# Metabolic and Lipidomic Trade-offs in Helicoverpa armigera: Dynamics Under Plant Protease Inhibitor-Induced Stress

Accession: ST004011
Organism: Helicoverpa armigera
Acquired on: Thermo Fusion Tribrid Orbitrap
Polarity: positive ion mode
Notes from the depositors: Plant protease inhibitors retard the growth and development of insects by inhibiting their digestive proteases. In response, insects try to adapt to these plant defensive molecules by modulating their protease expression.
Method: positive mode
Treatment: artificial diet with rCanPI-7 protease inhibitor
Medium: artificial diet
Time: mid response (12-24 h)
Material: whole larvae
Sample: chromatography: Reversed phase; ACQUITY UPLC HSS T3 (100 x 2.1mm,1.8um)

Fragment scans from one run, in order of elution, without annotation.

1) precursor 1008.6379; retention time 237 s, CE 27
m/z,intensity
524.2452,1000
523.2423,986
184.0722,157
104.1065,42
523.3548,31
185.0756,27
522.3516,22

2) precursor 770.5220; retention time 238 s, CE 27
m/z,intensity
255.2301,1000
89.0592,43
133.0851,37
286.3080,32

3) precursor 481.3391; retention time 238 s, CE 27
m/z,intensity
481.3375,1000
340.2904,481
452.2986,328
339.2872,56
281.1956,47
451.2932,41
282.2027,27
280.1915,27
332.2182,24
309.2963,20
331.2133,19
266.2543,14
437.2749,11
303.1792,11
408.2488,11
259.1291,10
302.1744,10

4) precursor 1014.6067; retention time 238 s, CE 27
m/z,intensity
133.1004,1000
189.1111,307
149.0950,181
171.1004,139
148.8388,124
485.2863,94
337.2000,81
148.8487,80
530.3303,68
190.1143,60
148.8603,58
134.1039,55
678.9360,54
967.5743,51
614.2592,51
396.7399,49
350.9635,48
535.6421,48
228.9876,48
198.8889,48
329.3297,47
467.3792,47
98.0119,46
148.8268,46
610.0379,43
552.7979,41

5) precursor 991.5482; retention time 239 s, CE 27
m/z,intensity
507.2689,1000

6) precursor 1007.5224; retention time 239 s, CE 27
m/z,intensity
523.2424,1000
184.0722,191
104.1065,47
522.3524,42
523.3561,38

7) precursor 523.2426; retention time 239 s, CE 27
m/z,intensity
184.0723,1000
523.2426,404
104.1065,244
185.0757,232
505.3453,73
105.1098,57
86.0961,26

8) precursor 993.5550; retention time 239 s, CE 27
m/z,intensity
508.2720,1000
507.2686,622
509.2748,601

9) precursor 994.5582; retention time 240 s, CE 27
m/z,intensity
508.2719,1000
509.2748,984
510.2776,418
507.2685,412
184.0722,194
510.3515,37

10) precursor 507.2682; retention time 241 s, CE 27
m/z,intensity
507.2689,1000
359.1809,9

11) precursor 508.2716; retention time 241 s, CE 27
m/z,intensity
508.2720,1000
508.1835,7
508.3609,7
508.2014,6
508.3411,5

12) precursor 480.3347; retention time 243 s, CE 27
m/z,intensity
480.3342,1000
339.2871,845
451.2953,339
280.1915,67
281.1993,43
331.2148,40
308.2927,31
265.2509,25
450.2878,22
121.1006,18
302.1758,18
95.0851,17
135.1161,17

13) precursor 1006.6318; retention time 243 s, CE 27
m/z,intensity
184.0721,1000
522.3521,341
104.1065,242
504.3416,103
523.2426,36
86.0960,28

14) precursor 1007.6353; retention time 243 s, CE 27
m/z,intensity
523.2422,1000
184.0722,89
104.1065,23

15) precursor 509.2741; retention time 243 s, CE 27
m/z,intensity
509.2747,1000

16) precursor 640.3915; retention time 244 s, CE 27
m/z,intensity
156.1122,1000
111.0911,309
156.0759,57
84.0804,24

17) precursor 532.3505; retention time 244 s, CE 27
m/z,intensity
133.1005,1000
134.1038,587
171.1006,209
149.0952,192
189.1110,181
172.1039,143
150.0986,124
135.1071,124
190.1144,110
153.0901,85
154.0934,54
111.0800,54
191.1156,48
173.1059,44
85.0644,40
127.0747,33
487.2935,33
147.0797,30
91.0538,29
148.0830,27
151.1021,25
112.0832,22

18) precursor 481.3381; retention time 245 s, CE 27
m/z,intensity
481.3376,1000
340.2905,578
452.2986,326
339.2872,71
281.1963,48
451.2930,33
280.1916,33
332.2182,27
282.2029,25
309.2964,22
266.2538,16
331.2140,16
259.1296,13
437.2769,12
258.1261,12

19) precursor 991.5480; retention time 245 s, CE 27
m/z,intensity
507.2689,1000

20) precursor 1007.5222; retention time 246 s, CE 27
m/z,intensity
523.2425,1000
184.0722,103
104.1065,27
522.3526,23
523.3561,23

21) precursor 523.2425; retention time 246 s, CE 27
m/z,intensity
184.0723,1000
523.2426,692
104.1065,238
185.0758,229
505.3454,73
105.1098,55
86.0961,23

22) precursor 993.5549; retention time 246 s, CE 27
m/z,intensity
508.2722,1000
509.2750,610
507.2687,606

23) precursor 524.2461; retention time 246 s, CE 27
m/z,intensity
524.2451,1000
184.0722,548
185.0758,219
339.2871,152
104.1065,150
186.0765,139
463.2168,62
506.3484,54
105.1098,49
86.0959,21
167.9785,17
155.0094,12
106.1106,11

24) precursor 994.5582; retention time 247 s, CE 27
m/z,intensity
508.2720,1000
509.2748,978
507.2686,436
510.2777,406
184.0722,85
510.3511,25

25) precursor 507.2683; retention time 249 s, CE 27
m/z,intensity
507.2689,1000
359.1811,7

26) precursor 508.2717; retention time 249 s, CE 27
m/z,intensity
508.2722,1000
360.1842,5

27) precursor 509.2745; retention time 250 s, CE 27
m/z,intensity
509.2750,1000
173.4987,16

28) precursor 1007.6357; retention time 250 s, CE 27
m/z,intensity
523.2427,1000
184.0723,45

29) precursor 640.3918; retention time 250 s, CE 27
m/z,intensity
156.1123,1000
111.0912,284
156.0759,40
84.0805,21

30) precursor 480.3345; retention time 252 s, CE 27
m/z,intensity
339.2872,1000
480.3344,632
451.2955,215
280.1918,41
308.2929,41
265.2509,27
281.1993,27
331.2144,26
95.0851,22
155.0095,20

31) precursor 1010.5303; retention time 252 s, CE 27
m/z,intensity
525.2437,1000
526.2453,793
524.2451,542
523.2424,255
407.2442,35
407.2130,24
347.2956,23
876.0601,23
712.2986,21
488.6519,21
173.1261,21
484.8820,20

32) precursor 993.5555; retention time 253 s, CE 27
m/z,intensity
508.2721,1000
509.2750,615
507.2686,615

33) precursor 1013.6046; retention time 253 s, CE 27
m/z,intensity
133.1003,1000
171.1005,241
485.2845,202
529.3226,187
189.1111,186
149.0952,149
405.6899,115
498.3822,113
405.7242,113
914.7801,103
613.6646,102
942.6723,99
938.1446,98
115.9679,98
891.6412,96
388.7788,93
140.0957,89
893.6934,87

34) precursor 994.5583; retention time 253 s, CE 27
m/z,intensity
508.2720,1000
509.2747,962
507.2684,449
510.2780,415
184.0722,139
510.3484,100
104.1065,71

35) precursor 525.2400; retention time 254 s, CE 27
m/z,intensity
525.2435,1000
184.0722,71
186.0761,50
185.0760,50
340.2900,48
464.2206,35
104.1064,17
167.9784,13
187.0803,12
507.3497,9
407.6866,8
244.2257,8
404.2223,8
151.1130,7
102.9021,7

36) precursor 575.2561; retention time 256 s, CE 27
m/z,intensity
507.2683,1000
89.1069,27
133.1003,23

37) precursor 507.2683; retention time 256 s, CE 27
m/z,intensity
507.2686,1000
359.1809,8

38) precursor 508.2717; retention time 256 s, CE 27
m/z,intensity
508.2723,1000
360.1838,5

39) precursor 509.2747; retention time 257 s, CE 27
m/z,intensity
509.2748,1000
509.3648,7
509.1853,5

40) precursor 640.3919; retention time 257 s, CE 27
m/z,intensity
156.1122,1000
111.0911,307
84.0804,25
156.0756,23

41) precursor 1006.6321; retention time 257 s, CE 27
m/z,intensity
184.0722,1000
522.3523,353
104.1065,230
523.2430,130
504.3415,108
522.2885,63
508.2713,50
521.2852,49
507.2703,48
524.2450,27
124.9990,22
522.3962,21

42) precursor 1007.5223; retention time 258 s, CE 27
m/z,intensity
523.2423,1000
184.0721,51

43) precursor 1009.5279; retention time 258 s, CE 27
m/z,intensity
525.2437,1000
524.2453,840
523.2422,494
184.0721,28
104.1063,20

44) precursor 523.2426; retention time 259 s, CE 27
m/z,intensity
523.2422,1000
184.0722,378
104.1065,97
185.0757,92
505.3445,32
105.1098,20
86.0960,10

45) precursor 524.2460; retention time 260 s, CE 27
m/z,intensity
524.2452,1000
184.0722,172
185.0758,67
339.2872,51
104.1065,48
463.2170,43
186.0766,40
506.3473,21
105.1099,16
167.9787,14
86.0958,8
377.2652,5
185.9889,5

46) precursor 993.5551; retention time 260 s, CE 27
m/z,intensity
508.2719,1000
507.2684,646
509.2747,624
173.4982,41

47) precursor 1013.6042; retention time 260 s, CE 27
m/z,intensity
133.1003,1000
171.1005,244
189.1112,211
407.4301,172
407.4568,155
494.6530,151
737.6446,145
737.8877,139
448.1664,137
544.6525,136
256.8404,135
149.0952,133
508.8612,130
252.8880,128
645.1103,123
75.9019,122
299.9624,121

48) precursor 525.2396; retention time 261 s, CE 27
m/z,intensity
525.2437,1000
184.0721,41
340.2897,24
185.0752,23
186.0762,21
464.2198,18
167.9785,12
104.1060,12
408.9070,10
408.8730,8
513.2972,8
239.2139,7
233.2002,7
422.0335,7
145.0200,6
508.3450,6
155.9557,6
105.1094,6

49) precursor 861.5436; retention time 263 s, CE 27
m/z,intensity
507.2684,1000

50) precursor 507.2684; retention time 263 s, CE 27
m/z,intensity
507.2688,1000
359.1807,8

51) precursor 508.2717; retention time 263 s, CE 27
m/z,intensity
508.2723,1000
360.1837,6
